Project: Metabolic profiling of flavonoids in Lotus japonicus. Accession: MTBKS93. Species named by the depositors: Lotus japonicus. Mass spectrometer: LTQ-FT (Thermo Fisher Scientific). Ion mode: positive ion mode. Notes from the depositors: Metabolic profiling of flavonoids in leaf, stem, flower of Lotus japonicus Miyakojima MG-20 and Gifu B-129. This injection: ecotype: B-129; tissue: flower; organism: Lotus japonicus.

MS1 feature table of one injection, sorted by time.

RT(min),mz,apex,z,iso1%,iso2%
53.22,311.9980,3.2e4,-,-,-
53.28,1101.7017,5.7e4,-,-,-
53.28,816.9615,2.4e4,1,31,48
53.28,625.2789,2.3e4,1,43,-
53.29,531.2787,9.1e4,1,31,42
53.29,813.9985,3.4e4,-,-,-
53.29,484.9813,3.0e4,-,-,-
53.31,378.0366,6.0e4,-,-,-
53.38,484.9892,2.5e4,-,-,-
53.40,479.9994,2.6e4,-,-,-
53.42,310.0002,1.1e5,-,-,-
53.42,376.0428,7.7e4,-,-,-
53.45,378.0360,4.3e4,-,-,-
53.45,260.1136,2.5e4,-,-,-
53.45,609.2671,2.3e4,-,-,-
53.47,810.3925,2.4e4,-,-,-
53.52,482.9838,1.6e5,-,-,-
53.52,812.9957,1.3e5,-,-,-
53.52,674.1352,7.6e4,1,26,-
53.52,376.0401,7.3e4,-,-,-
53.52,1101.7045,6.4e4,-,-,-
53.52,672.1370,5.3e4,1,30,14
53.52,820.9853,5.3e4,-,-,-
53.52,811.9251,4.7e4,1,10,-
53.52,609.2722,3.1e4,-,-,-
53.54,676.1432,2.6e4,-,-,-
53.54,841.3974,2.6e4,-,-,-
53.56,308.0027,1.2e5,-,-,-
53.56,813.0081,1.1e5,-,-,-
53.56,672.1461,4.6e4,1,22,-
53.56,311.9974,3.9e4,-,-,-
53.56,841.3818,3.1e4,2,80,-
53.57,819.0018,1.5e5,1,27,28
53.57,310.0008,1.1e5,-,-,-
53.57,531.2848,8.5e4,1,23,44
53.57,818.0084,7.9e4,-,-,-
53.57,378.0383,7.7e4,-,-,-
53.57,674.1443,6.6e4,-,-,-
53.63,260.1144,4.1e4,-,-,-
53.63,484.9818,3.4e4,1,16,-
53.63,532.2821,2.7e4,-,-,-
53.66,1101.7060,7.5e4,1,67,24
53.71,672.1377,5.1e4,-,-,-
53.71,481.9898,4.8e4,-,-,-
53.71,676.1327,3.7e4,1,30,-
53.72,309.9991,1.0e5,-,-,-
53.72,531.2786,9.0e4,-,-,-
53.72,376.0400,6.7e4,-,-,-
53.72,625.2801,2.6e4,1,33,-
53.74,811.4235,1.3e5,-,-,-
53.74,812.9966,1.2e5,-,-,-
53.74,815.9978,9.6e4,-,-,-
53.74,820.9856,5.3e4,-,-,-
53.80,810.4758,7.9e4,-,-,-
53.90,812.9983,1.3e5,1,28,-
53.90,674.1372,7.8e4,1,28,49
53.90,378.0370,6.2e4,-,-,-
53.92,308.0019,1.1e5,1,12,100
53.92,672.1387,5.0e4,-,-,-
53.92,609.2678,2.8e4,1,34,-
53.94,308.0032,1.2e5,1,11,93
53.94,484.9835,3.0e4,1,19,-
53.95,531.2793,8.6e4,1,24,43
53.95,376.0406,7.1e4,1,14,-
53.95,260.1142,3.6e4,-,-,-
53.95,479.9929,3.4e4,-,-,-
53.95,611.2923,2.7e4,-,-,-
53.97,609.2720,2.9e4,1,37,-
53.99,821.0010,4.0e4,-,-,-
54.13,309.9991,1.0e5,-,-,-
54.13,531.2800,9.0e4,1,28,-
54.13,378.0373,6.7e4,1,15,-
54.13,376.0403,6.6e4,-,-,-
54.13,484.9819,3.0e4,-,-,-
54.24,482.9854,1.6e5,1,12,16
54.24,308.0027,1.3e5,-,-,-
54.24,309.9997,1.2e5,-,-,-
54.24,378.0380,6.7e4,-,-,-
54.26,376.0423,6.9e4,-,-,-
54.26,676.1423,2.5e4,-,-,-
54.26,841.3972,2.4e4,2,81,-
54.29,821.0007,4.0e4,-,-,-
54.33,818.9833,1.4e5,1,31,28
54.33,817.9902,7.6e4,-,-,-
54.34,533.2764,4.0e4,-,-,-
54.34,532.2810,2.4e4,-,-,-
54.36,814.9618,2.4e4,-,-,-
54.39,811.9325,4.3e4,-,-,-
54.41,484.9827,2.8e4,-,-,-
54.43,479.9932,3.7e4,-,-,-
54.43,816.9670,2.5e4,-,-,-
54.43,483.9882,2.4e4,-,-,-
54.45,812.9936,1.4e5,1,29,-
54.45,674.1330,8.0e4,-,-,-
54.45,1101.7004,7.1e4,1,66,-
54.45,672.1354,5.1e4,-,-,-
54.45,533.2768,3.7e4,-,-,-
54.45,625.2802,3.0e4,1,35,-
54.46,308.0031,1.2e5,1,11,-
54.46,672.1444,5.1e4,-,-,-
54.46,311.9975,3.6e4,-,-,-
54.46,814.0087,3.1e4,-,-,-
54.57,676.1452,2.4e4,-,-,-
54.59,481.0062,3.0e4,-,-,-
54.64,813.0155,8.0e4,-,-,-
54.64,674.1486,5.3e4,-,-,-
54.64,821.0075,3.8e4,-,-,-
54.64,811.9452,3.5e4,-,-,-
54.64,540.6238,2.5e4,-,-,-
54.66,310.0001,1.1e5,-,-,-
54.66,531.2854,7.7e4,1,20,42
54.66,818.0120,7.7e4,-,-,-
54.66,376.0434,7.0e4,1,6,105
54.66,609.2716,2.8e4,-,-,-
54.66,611.3013,2.4e4,-,-,-
54.69,609.3153,4.2e4,-,-,-
54.73,260.1141,2.8e4,-,-,-
54.75,818.9842,1.4e5,1,34,-
54.75,531.2779,7.5e4,1,28,-
54.75,308.0007,4.6e4,-,-,-
54.76,812.9937,1.1e5,1,33,-
54.76,674.1330,6.9e4,-,-,-
54.76,376.0391,4.5e4,-,-,-
54.76,378.0363,4.1e4,-,-,-
54.78,610.2861,1.5e5,1,16,3
54.78,478.9881,1.5e5,1,19,-
54.78,484.9808,2.6e4,1,19,-
54.78,810.3927,2.4e4,1,34,-
54.78,816.9624,2.4e4,1,29,65
54.85,811.4557,1.1e5,-,-,-
54.85,531.2937,7.1e4,-,-,-
54.85,376.0474,6.4e4,-,-,-
54.85,818.0305,5.7e4,-,-,-
54.95,812.9931,1.2e5,-,-,-
54.95,308.0016,8.6e4,-,-,-
54.95,1101.7018,6.9e4,1,70,-
54.97,480.9850,1.3e5,-,-,-
54.97,811.4196,7.9e4,-,-,-
55.03,482.9835,1.1e5,-,-,-
55.03,817.9939,8.5e4,-,-,-
55.03,531.2778,8.1e4,-,-,-
55.03,674.1344,6.9e4,-,-,-
55.03,376.0398,5.9e4,-,-,-
55.03,672.1367,5.0e4,-,-,-
55.03,820.9838,4.8e4,-,-,-
55.03,819.9909,4.5e4,-,-,-
55.03,811.9236,3.4e4,1,9,-
55.03,841.3797,2.8e4,-,-,-
55.04,611.2911,2.9e4,-,-,-
55.09,820.9977,4.3e4,-,-,-
55.13,308.0012,6.5e4,-,-,-
55.15,609.2671,2.6e4,1,31,-
55.15,810.3936,2.4e4,2,75,-
55.16,672.1366,5.2e4,-,-,-
55.16,676.1321,3.3e4,-,-,-
55.16,260.1139,2.7e4,-,-,-
55.18,378.0374,6.4e4,-,-,-
55.20,310.0007,1.1e5,-,-,-
55.23,821.0020,4.0e4,-,-,-
55.27,309.9992,1.2e5,1,13,31
55.27,674.1354,6.8e4,-,-,-
55.27,378.0372,6.5e4,-,-,-
55.27,481.9901,4.3e4,-,-,-
55.27,533.2778,3.5e4,-,-,-
55.27,484.9817,2.9e4,-,-,-
55.28,308.0025,1.2e5,-,-,-
55.28,812.9969,1.1e5,1,34,-
55.28,376.0404,6.7e4,-,-,-
55.28,1101.7156,3.9e4,-,-,-
55.32,609.2664,2.5e4,1,38,-
55.34,676.1330,3.4e4,-,-,-
55.34,532.2826,2.5e4,-,-,-
55.35,260.1144,2.7e4,-,-,-
55.39,1101.7002,7.6e4,1,61,22
55.42,810.3900,2.6e4,-,-,-
55.49,310.0000,1.2e5,-,-,-
55.49,818.0054,8.7e4,-,-,-
55.49,378.0380,8.1e4,-,-,-
55.49,376.0410,7.7e4,-,-,-
55.49,611.2974,2.8e4,-,-,-
55.52,816.0081,8.6e4,-,-,-
55.52,820.9974,4.6e4,-,-,-
55.54,311.9968,4.1e4,-,-,-
55.56,532.2821,2.5e4,-,-,-
55.57,812.9956,1.3e5,1,29,-
55.57,611.2908,2.7e4,-,-,-
55.63,1101.7036,9.3e4,1,57,22
55.63,814.9657,2.5e4,1,31,96
55.64,810.3926,2.4e4,2,75,-
55.66,841.3786,3.1e4,2,62,-
55.67,482.9837,1.5e5,1,14,21
55.67,817.9938,1.0e5,-,-,-
55.67,674.1345,7.9e4,-,-,-
55.67,531.2783,7.8e4,-,-,-
55.67,672.1371,5.4e4,-,-,-
55.67,481.9898,4.9e4,-,-,-
55.67,676.1322,3.8e4,-,-,-
55.67,533.2768,3.8e4,-,-,-
55.67,479.9922,3.4e4,-,-,-
55.67,625.2788,3.3e4,-,-,-
55.74,625.2897,2.5e4,-,-,-
55.81,818.9845,1.6e5,-,-,-
55.81,482.9826,9.5e4,-,-,-
55.81,378.0361,4.3e4,-,-,-
55.81,481.9886,2.8e4,-,-,-
55.81,609.2674,2.6e4,1,35,-
55.82,480.0098,2.4e4,-,-,-
55.85,479.9980,2.8e4,-,-,-
55.87,819.0030,1.3e5,1,30,32
55.87,813.0116,9.0e4,-,-,-
55.87,531.2848,7.3e4,1,23,41
55.87,378.0399,7.1e4,-,-,-
55.87,674.1459,5.3e4,-,-,-
55.87,672.1488,3.7e4,1,20,-
55.87,484.9877,2.3e4,1,9,-
55.87,611.2999,2.3e4,-,-,-
55.88,478.9877,1.4e5,-,-,-
55.88,818.9833,1.3e5,1,28,-
55.88,1101.6984,7.4e4,-,-,-
55.88,674.1319,5.3e4,-,-,-
55.88,309.9984,4.9e4,1,15,68
55.88,672.1345,4.0e4,-,-,-
55.90,676.1293,2.8e4,-,-,-
55.94,376.0435,7.1e4,-,-,-
56.03,308.0007,2.4e4,-,-,-
56.05,818.9856,1.5e5,1,32,-
56.05,812.9942,1.2e5,1,23,-
56.05,625.2782,3.1e4,-,-,-
56.05,609.2679,2.6e4,-,-,-
56.06,478.9880,1.4e5,-,-,-
56.06,309.9988,8.4e4,-,-,-
56.06,376.0395,6.3e4,-,-,-
56.06,378.0364,5.0e4,-,-,-
56.06,672.1361,4.8e4,-,-,-
56.06,311.9970,3.3e4,-,-,-
56.11,610.2880,1.5e5,-,-,-
56.11,482.9842,1.4e5,-,-,-
56.11,308.0025,1.3e5,1,10,-
56.11,531.2789,7.1e4,-,-,-
56.11,481.9906,4.3e4,-,-,-
56.11,479.9931,3.0e4,-,-,-
56.11,484.9817,2.4e4,1,21,-
56.13,815.9999,8.4e4,-,-,-
56.13,376.0415,7.6e4,1,15,-
56.13,1101.7196,4.6e4,-,-,-
56.15,820.9960,4.7e4,-,-,-
56.17,841.3865,2.4e4,-,-,-
56.18,676.1344,3.1e4,-,-,-
56.24,625.2783,3.4e4,-,-,-
56.24,810.3911,2.4e4,1,38,-
56.26,308.0052,9.3e4,-,-,-
56.28,1101.7006,7.5e4,-,-,-
56.33,812.9930,1.1e5,1,36,-
56.33,309.9987,9.0e4,-,-,-
56.33,820.9816,5.0e4,1,31,-
56.33,814.9641,2.7e4,1,27,89
56.36,376.0393,4.9e4,-,-,-
56.38,811.4226,1.3e5,-,-,-
56.38,479.9920,2.8e4,-,-,-
56.40,818.9994,1.5e5,-,-,-
56.40,378.0391,7.9e4,-,-,-
56.40,376.0422,7.6e4,-,-,-
56.40,821.0006,4.8e4,-,-,-
56.52,1101.7017,8.1e4,-,-,-
56.54,378.0361,5.1e4,-,-,-
56.55,311.9963,3.5e4,-,-,-
56.55,609.2680,2.4e4,1,48,-
56.59,376.0419,7.3e4,-,-,-
56.61,309.9992,1.2e5,-,-,-
56.62,478.9888,1.5e5,-,-,-
56.62,308.0026,1.3e5,-,-,-
56.62,811.4228,1.2e5,-,-,-
56.62,812.9968,1.1e5,-,-,-
56.62,378.0385,7.5e4,-,-,-
56.62,531.2790,6.7e4,-,-,-
56.62,376.0394,6.5e4,-,-,-
56.62,674.1359,6.1e4,-,-,-
56.62,841.3794,2.6e4,1,59,-
56.70,818.9860,1.4e5,-,-,-
56.70,820.9832,4.9e4,-,-,-
56.70,609.2676,2.5e4,1,30,-
56.73,1102.7059,6.3e4,-,-,-
56.78,540.6176,2.4e4,3,63,-
56.79,818.9950,1.5e5,1,29,33
56.79,308.0019,1.3e5,1,10,105
56.79,482.9855,1.3e5,1,14,-
56.79,376.0411,7.3e4,-,-,-
56.79,674.1396,5.6e4,-,-,-
56.79,311.9968,4.3e4,-,-,-
56.79,481.9919,3.8e4,-,-,-
56.79,1101.7178,3.2e4,1,70,-
56.79,479.9941,2.8e4,-,-,-
56.79,841.3883,2.4e4,-,-,-
56.81,611.2948,2.8e4,-,-,-
56.87,818.0216,5.8e4,-,-,-
56.87,674.1535,4.3e4,-,-,-
56.87,811.9523,3.4e4,-,-,-
56.89,811.4182,7.0e4,-,-,-
56.89,672.1333,3.4e4,-,-,-
56.89,676.1293,2.4e4,-,-,-
56.91,610.2955,1.5e5,-,-,-
56.93,818.9822,1.1e5,1,28,33
56.93,308.0010,5.0e4,-,-,-
56.94,310.0007,1.2e5,-,-,-
56.94,378.0396,7.7e4,-,-,-
56.94,376.0430,7.6e4,-,-,-
56.96,308.0034,1.3e5,-,-,-
56.96,309.9989,1.2e5,-,-,-
56.96,674.1378,6.0e4,-,-,-
56.96,311.9982,4.1e4,-,-,-
56.96,609.2737,2.8e4,-,-,-
